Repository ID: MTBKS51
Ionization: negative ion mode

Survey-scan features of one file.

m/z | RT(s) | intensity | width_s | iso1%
712.488 | 889 | 7.6e0 | 5 | -
744.495 | 889 | 1.7e1 | 5 | -
465.328 | 889 | 1.6e1 | 5 | -
174.866 | 891 | 3.0e1 | 3 | -
815.500 | 891 | 2.5e1 | 9 | -
325.185 | 891 | 3.4e1 | 21 | -
176.861 | 891 | 1.1e1 | 5 | -
127.930 | 891 | 1.0e1 | 4 | -
485.282 | 892 | 3.8e1 | 8 | -
184.863 | 892 | 1.7e1 | 8 | -
183.857 | 892 | 9.6e0 | 4 | -
273.789 | 892 | 9.1e0 | 4 | -
686.481 | 892 | 1.7e1 | 5 | -
276.790 | 892 | 1.2e1 | 5 | -
275.792 | 893 | 1.0e1 | 5 | -
128.931 | 894 | 9.1e0 | 3 | -
101.935 | 895 | 3.1e1 | 11 | -
743.468 | 895 | 2.7e1 | 3 | -
145.927 | 895 | 1.8e1 | 10 | -
214.859 | 895 | 8.2e0 | 4 | -
816.501 | 896 | 2.2e1 | 4 | -
353.143 | 896 | 1.5e1 | 4 | -
184.870 | 896 | 2.4e1 | 4 | -
1120.851 | 896 | 1.6e1 | 4 | -
126.933 | 896 | 1.2e1 | 4 | -
759.565 | 897 | 9.4e0 | 5 | -
102.934 | 897 | 2.7e1 | 3 | -
465.335 | 897 | 2.7e1 | 4 | -
710.479 | 897 | 2.0e1 | 6 | -
966.788 | 897 | 1.9e1 | 7 | -
685.490 | 898 | 3.9e1 | 9 | -
176.857 | 898 | 1.4e1 | 3 | -
101.931 | 899 | 3.1e1 | 4 | -
102.939 | 899 | 2.3e1 | 3 | -
706.456 | 899 | 3.5e1 | 4 | -
708.474 | 900 | 3.2e1 | 5 | -
711.510 | 901 | 1.7e1 | 4 | -
276.795 | 901 | 2.0e1 | 6 | -
102.934 | 902 | 2.4e1 | 3 | -
485.283 | 903 | 3.3e1 | 6 | -
118.929 | 903 | 2.3e1 | 20 | -
217.859 | 903 | 1.4e1 | 7 | -
201.857 | 905 | 2.4e1 | 4 | -
741.471 | 905 | 2.0e1 | 8 | -
172.871 | 905 | 1.5e1 | 7 | -
325.182 | 905 | 3.3e1 | 4 | -
451.329 | 905 | 3.1e1 | 6 | -
376.707 | 905 | 1.5e1 | 9 | -
174.867 | 906 | 3.8e1 | 6 | -
283.786 | 906 | 1.3e1 | 2 | -
127.933 | 906 | 1.1e1 | 3 | -
710.481 | 906 | 2.3e1 | 3 | -
1001.274 | 906 | 1.5e1 | 6 | -
620.254 | 906 | 1.4e1 | 6 | -
325.186 | 907 | 3.4e1 | 4 | -
276.789 | 908 | 2.3e1 | 8 | -
619.251 | 908 | 2.0e1 | 7 | -
198.867 | 908 | 1.8e1 | 6 | -
531.109 | 908 | 1.2e1 | 4 | -
216.855 | 909 | 5.7e1 | 18 | -
709.476 | 909 | 5.1e1 | 10 | -
176.861 | 909 | 1.7e1 | 3 | -
145.930 | 909 | 1.3e1 | 4 | -
685.483 | 909 | 5.0e1 | 8 | -
965.789 | 909 | 3.9e1 | 7 | -
743.487 | 909 | 3.3e1 | 7 | -
926.239 | 909 | 1.7e1 | 3 | -
213.868 | 909 | 1.1e1 | 5 | -
101.933 | 910 | 3.8e1 | 18 | -
925.224 | 910 | 3.3e1 | 5 | -
706.449 | 910 | 3.1e1 | 7 | -
699.505 | 910 | 1.7e1 | 3 | -
274.789 | 911 | 4.1e1 | 14 | -
145.925 | 911 | 1.4e1 | 4 | -
202.859 | 911 | 9.5e0 | 8 | -
815.496 | 912 | 4.4e1 | 12 | -
325.187 | 912 | 3.2e1 | 5 | -
708.465 | 912 | 3.7e1 | 5 | -
134.896 | 912 | 2.8e1 | 13 | -
102.935 | 913 | 2.1e1 | 5 | -
215.849 | 913 | 1.2e1 | 3 | -
670.494 | 914 | 2.2e1 | 4 | -
118.932 | 914 | 3.1e1 | 4 | -
816.511 | 914 | 2.8e1 | 14 | -
710.483 | 914 | 2.6e1 | 6 | -
805.620 | 914 | 2.0e1 | 3 | -
705.442 | 915 | 5.7e1 | 10 | -
706.458 | 915 | 3.2e1 | 3 | -
201.856 | 915 | 2.9e1 | 6 | -
1119.855 | 916 | 3.1e1 | 6 | -
465.330 | 916 | 2.6e1 | 5 | -
176.865 | 916 | 1.9e1 | 4 | -
189.855 | 916 | 1.7e1 | 4 | -
136.895 | 916 | 1.4e1 | 5 | -
815.507 | 917 | 4.3e1 | 6 | -
102.933 | 917 | 1.7e1 | 4 | -
926.218 | 917 | 1.6e1 | 5 | -
272.794 | 918 | 2.3e1 | 3 | -
172.871 | 918 | 1.4e1 | 6 | -
101.930 | 918 | 4.1e1 | 4 | -
290.789 | 918 | 1.9e1 | 5 | -
169.880 | 918 | 1.1e1 | 5 | -
374.710 | 919 | 2.4e1 | 3 | -
705.452 | 919 | 5.8e1 | 19 | -
685.473 | 920 | 5.1e1 | 11 | -
709.486 | 920 | 4.8e1 | 3 | -
485.275 | 920 | 3.6e1 | 4 | -
713.170 | 920 | 2.9e1 | 6 | 62
742.486 | 920 | 2.0e1 | 6 | -
642.415 | 920 | 1.9e1 | 5 | -
592.266 | 921 | 1.3e1 | 4 | -
267.788 | 921 | 1.3e1 | 5 | -
142.941 | 921 | 1.2e1 | 4 | -
711.491 | 921 | 3.8e1 | 5 | -
1119.847 | 921 | 3.5e1 | 4 | -
451.333 | 921 | 3.5e1 | 9 | -
172.864 | 921 | 1.6e1 | 4 | -
214.868 | 922 | 1.7e1 | 5 | -
174.867 | 922 | 4.7e1 | 32 | -
325.183 | 922 | 3.3e1 | 5 | -
134.894 | 922 | 2.8e1 | 7 | -
697.484 | 922 | 2.6e1 | 5 | -
743.483 | 922 | 2.6e1 | 5 | -
979.809 | 922 | 2.1e1 | 4 | -
815.495 | 923 | 4.7e1 | 3 | -
572.430 | 923 | 1.9e1 | 4 | -
118.929 | 923 | 4.1e1 | 29 | -
290.785 | 923 | 2.2e1 | 5 | -
709.473 | 924 | 5.7e1 | 3 | -
299.783 | 924 | 2.2e1 | 5 | -
201.859 | 924 | 3.2e1 | 9 | -
486.284 | 924 | 2.1e1 | 3 | -
136.892 | 924 | 1.1e1 | 3 | -
965.801 | 925 | 5.6e1 | 4 | -
1119.858 | 925 | 5.0e1 | 5 | 63
176.864 | 925 | 1.5e1 | 5 | -
709.483 | 925 | 5.1e1 | 6 | -
967.791 | 925 | 2.4e1 | 4 | -
951.783 | 925 | 1.8e1 | 5 | -
114.937 | 926 | 5.5e1 | 50 | -
485.285 | 926 | 3.9e1 | 8 | -
711.512 | 926 | 3.8e1 | 6 | -
184.865 | 927 | 3.4e1 | 6 | -
1121.856 | 927 | 1.6e1 | 7 | -
670.479 | 927 | 1.4e1 | 3 | -
698.500 | 927 | 2.1e1 | 5 | -
816.482 | 928 | 3.0e1 | 8 | -
465.338 | 928 | 2.8e1 | 4 | -
374.714 | 928 | 2.7e1 | 6 | -
685.485 | 929 | 4.7e1 | 4 | -
979.777 | 930 | 3.5e1 | 6 | -
134.899 | 930 | 2.5e1 | 6 | -
713.482 | 930 | 2.4e1 | 6 | -
572.429 | 930 | 1.9e1 | 9 | -
293.186 | 930 | 3.4e1 | 4 | -
358.725 | 930 | 1.7e1 | 4 | -
376.718 | 930 | 1.6e1 | 4 | -
917.416 | 930 | 1.0e1 | 4 | -
708.464 | 931 | 4.2e1 | 8 | -
276.789 | 931 | 3.0e1 | 9 | -
383.717 | 931 | 1.5e1 | 6 | -
132.928 | 931 | 1.2e1 | 6 | -
686.498 | 931 | 2.5e1 | 7 | -
290.784 | 932 | 2.5e1 | 4 | -
189.858 | 932 | 2.2e1 | 4 | -
839.495 | 932 | 1.7e1 | 6 | -
1120.883 | 932 | 4.3e1 | 3 | 50
627.446 | 932 | 4.2e1 | 4 | -
184.864 | 932 | 3.6e1 | 6 | -
480.376 | 933 | 3.7e1 | 8 | -
278.790 | 933 | 1.2e1 | 5 | -
1119.866 | 934 | 4.3e1 | 4 | -
274.796 | 934 | 4.1e1 | 4 | -
569.395 | 934 | 2.0e1 | 6 | -
466.334 | 934 | 1.4e1 | 6 | -
485.281 | 935 | 5.0e1 | 7 | -
480.382 | 935 | 3.6e1 | 4 | -
681.454 | 935 | 3.3e1 | 4 | -
102.938 | 935 | 3.2e1 | 29 | -
669.489 | 935 | 2.6e1 | 3 | -
198.865 | 935 | 2.1e1 | 6 | -
283.787 | 935 | 1.6e1 | 5 | -
979.796 | 935 | 2.8e1 | 7 | -
1121.898 | 935 | 2.4e1 | 3 | -
692.530 | 935 | 1.5e1 | 5 | -
395.259 | 936 | 4.0e1 | 13 | -
805.624 | 936 | 2.7e1 | 3 | -
537.326 | 936 | 2.4e1 | 6 | -
599.456 | 936 | 1.7e1 | 5 | -
711.492 | 936 | 3.9e1 | 6 | -
1105.861 | 936 | 2.7e1 | 7 | -
926.230 | 936 | 2.1e1 | 9 | -
629.433 | 936 | 1.6e1 | 4 | -
274.790 | 937 | 3.8e1 | 11 | -
169.877 | 937 | 1.4e1 | 4 | -
480.370 | 937 | 3.1e1 | 3 | -
374.710 | 937 | 2.3e1 | 5 | -
293.181 | 938 | 3.1e1 | 8 | -
816.492 | 938 | 1.9e1 | 4 | -
698.551 | 938 | 1.7e1 | 3 | -
213.867 | 938 | 1.1e1 | 4 | -
465.327 | 939 | 3.3e1 | 5 | -
372.712 | 939 | 1.3e1 | 5 | -
979.808 | 939 | 3.9e1 | 4 | -
697.500 | 939 | 3.1e1 | 5 | -
290.787 | 939 | 1.7e1 | 5 | -
325.190 | 940 | 2.1e1 | 3 | -
1106.835 | 940 | 2.3e1 | 5 | -
184.867 | 941 | 2.9e1 | 5 | -
142.941 | 941 | 1.4e1 | 3 | -
1119.858 | 942 | 5.6e1 | 9 | -
184.863 | 942 | 3.5e1 | 4 | -
185.859 | 942 | 1.1e1 | 4 | -
699.505 | 943 | 1.7e1 | 6 | -
176.862 | 943 | 1.6e1 | 6 | -
815.490 | 943 | 4.0e1 | 11 | -
537.319 | 943 | 1.1e1 | 5 | -
805.610 | 944 | 3.6e1 | 4 | 77
485.285 | 944 | 3.4e1 | 6 | -
925.227 | 945 | 3.5e1 | 9 | -
816.486 | 945 | 2.2e1 | 4 | -
569.414 | 945 | 1.6e1 | 5 | -
201.859 | 945 | 3.6e1 | 4 | -
437.347 | 945 | 1.9e1 | 9 | -
174.864 | 946 | 3.0e1 | 5 | -
692.554 | 946 | 1.7e1 | 6 | -
372.726 | 946 | 1.0e1 | 4 | -
184.863 | 947 | 3.2e1 | 4 | -
698.476 | 947 | 2.2e1 | 11 | -
272.791 | 947 | 1.9e1 | 3 | -
807.620 | 947 | 1.7e1 | 5 | -
1133.847 | 947 | 3.0e1 | 7 | -
714.178 | 947 | 1.9e1 | 6 | -
760.600 | 947 | 1.7e1 | 4 | -
697.495 | 948 | 4.1e1 | 3 | -
273.788 | 948 | 1.2e1 | 10 | -
529.025 | 948 | 1.2e1 | 5 | -
437.336 | 948 | 1.3e1 | 5 | -
356.162 | 949 | 2.6e1 | 7 | -
710.490 | 949 | 3.0e1 | 4 | -
1033.758 | 949 | 1.5e1 | 6 | -
551.081 | 949 | 1.4e1 | 4 | -
805.621 | 950 | 4.3e1 | 4 | -
613.397 | 950 | 3.6e1 | 4 | -
183.860 | 950 | 1.3e1 | 4 | -
357.160 | 950 | 5.3e1 | 4 | -
255.232 | 950 | 2.9e1 | 5 | -
467.328 | 950 | 2.6e1 | 5 | -
198.867 | 950 | 1.8e1 | 9 | -
381.284 | 950 | 1.8e1 | 5 | -
709.474 | 951 | 4.7e1 | 3 | -
967.791 | 951 | 3.8e1 | 9 | -
684.505 | 951 | 3.3e1 | 4 | -
403.165 | 951 | 2.7e1 | 6 | -
917.680 | 951 | 1.5e1 | 4 | -
172.868 | 951 | 1.1e1 | 7 | -
125.931 | 951 | 4.8e1 | 24 | -
395.259 | 951 | 3.5e1 | 7 | -
807.612 | 951 | 1.4e1 | 4 | -
185.866 | 951 | 1.3e1 | 10 | -
979.789 | 952 | 5.0e1 | 9 | -
184.864 | 952 | 4.2e1 | 14 | -
217.863 | 952 | 1.7e1 | 4 | -
136.893 | 952 | 1.4e1 | 10 | -
599.339 | 952 | 8.1e0 | 4 | -
685.491 | 953 | 5.6e1 | 13 | -
1106.849 | 953 | 2.8e1 | 6 | -
201.859 | 953 | 4.2e1 | 6 | -
816.515 | 953 | 1.8e1 | 5 | -
627.439 | 954 | 3.5e1 | 7 | -
708.457 | 954 | 2.8e1 | 4 | -
357.157 | 954 | 1.9e1 | 3 | -
1135.848 | 954 | 1.8e1 | 6 | -
485.287 | 955 | 3.8e1 | 8 | -
815.485 | 955 | 3.2e1 | 4 | -
952.803 | 955 | 2.0e1 | 4 | -
1161.786 | 955 | 1.4e1 | 4 | -
642.403 | 955 | 1.3e1 | 6 | -
381.176 | 956 | 5.4e1 | 6 | 39
683.492 | 956 | 5.0e1 | 3 | -
681.433 | 956 | 3.2e1 | 4 | -
134.896 | 956 | 2.9e1 | 26 | -
816.499 | 956 | 2.0e1 | 4 | -
637.152 | 956 | 1.9e1 | 4 | -
1083.733 | 956 | 1.3e1 | 3 | -
452.332 | 956 | 2.0e1 | 8 | -
705.445 | 957 | 4.5e1 | 8 | -
171.105 | 957 | 2.5e1 | 5 | -
706.463 | 957 | 2.1e1 | 5 | -
916.672 | 957 | 1.7e1 | 4 | -
691.547 | 957 | 1.5e1 | 4 | -
183.857 | 957 | 1.4e1 | 5 | -
201.862 | 957 | 4.9e1 | 10 | -
281.245 | 957 | 3.5e1 | 4 | -
102.937 | 957 | 2.8e1 | 5 | -
467.324 | 958 | 4.5e1 | 8 | -
925.218 | 958 | 3.9e1 | 4 | -
713.185 | 958 | 3.5e1 | 6 | -
572.433 | 958 | 3.0e1 | 5 | -
601.344 | 958 | 1.1e1 | 4 | -
887.677 | 958 | 8.1e0 | 5 | -
683.503 | 959 | 5.9e1 | 6 | -
176.863 | 959 | 1.3e1 | 5 | -
883.486 | 959 | 8.1e0 | 5 | -
981.804 | 960 | 1.9e1 | 4 | -
125.931 | 960 | 5.3e1 | 22 | -
1133.841 | 960 | 2.8e1 | 4 | -
902.655 | 960 | 1.8e1 | 3 | -
218.826 | 960 | 1.5e1 | 5 | -
1091.844 | 960 | 1.3e1 | 5 | -
234.826 | 960 | 1.2e1 | 3 | -
1105.864 | 961 | 3.9e1 | 2 | -
1122.855 | 961 | 1.8e1 | 4 | -
1007.815 | 961 | 1.5e1 | 7 | -
871.669 | 961 | 1.5e1 | 4 | -
715.212 | 961 | 9.1e0 | 5 | -
174.866 | 962 | 2.2e1 | 13 | -
495.337 | 962 | 1.3e1 | 5 | -
185.859 | 962 | 9.5e0 | 5 | -
685.494 | 962 | 4.9e1 | 6 | -
1133.863 | 962 | 3.4e1 | 11 | -
733.462 | 962 | 1.8e1 | 4 | -
222.842 | 962 | 1.6e1 | 4 | -
169.881 | 962 | 1.4e1 | 7 | -
805.611 | 963 | 4.7e1 | 11 | -
1121.876 | 963 | 4.2e1 | 6 | -
951.770 | 963 | 2.3e1 | 5 | -
789.541 | 963 | 2.0e1 | 4 | -
681.445 | 964 | 3.1e1 | 4 | -
466.332 | 964 | 2.3e1 | 9 | -
759.608 | 964 | 2.0e1 | 7 | -
465.341 | 964 | 5.2e1 | 3 | -
184.868 | 964 | 4.4e1 | 23 | -
980.781 | 964 | 4.1e1 | 10 | -
697.503 | 965 | 4.2e1 | 21 | -
515.316 | 965 | 3.7e1 | 3 | -
198.874 | 965 | 2.0e1 | 5 | -
714.193 | 965 | 1.8e1 | 10 | -
573.441 | 965 | 1.7e1 | 8 | -
374.711 | 965 | 1.2e1 | 5 | -
916.692 | 965 | 1.9e1 | 4 | -
183.861 | 965 | 1.9e1 | 11 | -
817.528 | 965 | 1.8e1 | 5 | -
272.787 | 965 | 1.6e1 | 4 | -
142.943 | 965 | 1.4e1 | 5 | -
1021.770 | 965 | 1.1e1 | 4 | -
424.388 | 966 | 3.3e1 | 5 | -
424.381 | 966 | 3.5e1 | 5 | -
926.227 | 966 | 2.6e1 | 7 | -
613.453 | 966 | 1.7e1 | 3 | -
917.714 | 966 | 1.0e1 | 4 | -
126.932 | 966 | 8.0e0 | 4 | -
118.931 | 967 | 3.3e1 | 8 | -
134.897 | 967 | 2.8e1 | 21 | -
902.687 | 967 | 2.2e1 | 8 | -
325.186 | 967 | 1.7e1 | 2 | -
1047.795 | 967 | 1.1e1 | 4 | -
669.510 | 967 | 3.8e1 | 4 | -
713.177 | 967 | 3.3e1 | 13 | -
708.457 | 967 | 2.9e1 | 5 | -
197.859 | 967 | 1.7e1 | 11 | -
1091.804 | 967 | 1.5e1 | 4 | -
169.872 | 967 | 9.1e0 | 4 | -
1121.875 | 968 | 4.7e1 | 3 | -
807.623 | 968 | 2.8e1 | 6 | -
952.789 | 968 | 2.2e1 | 7 | -
963.774 | 968 | 1.9e1 | 7 | -
697.484 | 968 | 4.3e1 | 4 | -
216.853 | 968 | 3.4e1 | 10 | -
381.286 | 968 | 1.4e1 | 3 | -
1105.861 | 969 | 4.1e1 | 6 | -
981.800 | 969 | 2.5e1 | 3 | -
174.864 | 969 | 1.6e1 | 4 | -
1047.773 | 969 | 1.5e1 | 4 | -
325.190 | 970 | 1.4e1 | 5 | -
1008.787 | 970 | 1.2e1 | 5 | -
299.784 | 970 | 9.7e0 | 6 | -
485.279 | 971 | 4.3e1 | 16 | 39
395.263 | 971 | 3.6e1 | 9 | -
968.809 | 971 | 1.8e1 | 6 | -
409.281 | 972 | 3.6e1 | 12 | -
1134.845 | 972 | 3.3e1 | 3 | -
759.586 | 972 | 1.7e1 | 3 | -
1092.834 | 972 | 1.3e1 | 4 | -
453.328 | 972 | 2.0e1 | 5 | -
1105.841 | 973 | 5.9e1 | 6 | -
1106.860 | 973 | 4.7e1 | 8 | -
807.648 | 973 | 2.3e1 | 4 | -
915.678 | 973 | 3.0e1 | 4 | -
281.257 | 973 | 2.3e1 | 4 | -
353.275 | 974 | 5.5e1 | 2 | -
669.498 | 974 | 3.9e1 | 5 | -
144.923 | 974 | 3.7e1 | 4 | -
1133.857 | 975 | 4.5e1 | 4 | -
709.477 | 975 | 4.1e1 | 5 | -
222.844 | 975 | 2.2e1 | 12 | -
234.819 | 975 | 1.3e1 | 3 | -
982.800 | 975 | 1.2e1 | 7 | -
1106.843 | 975 | 4.7e1 | 6 | -
915.691 | 976 | 3.2e1 | 7 | -
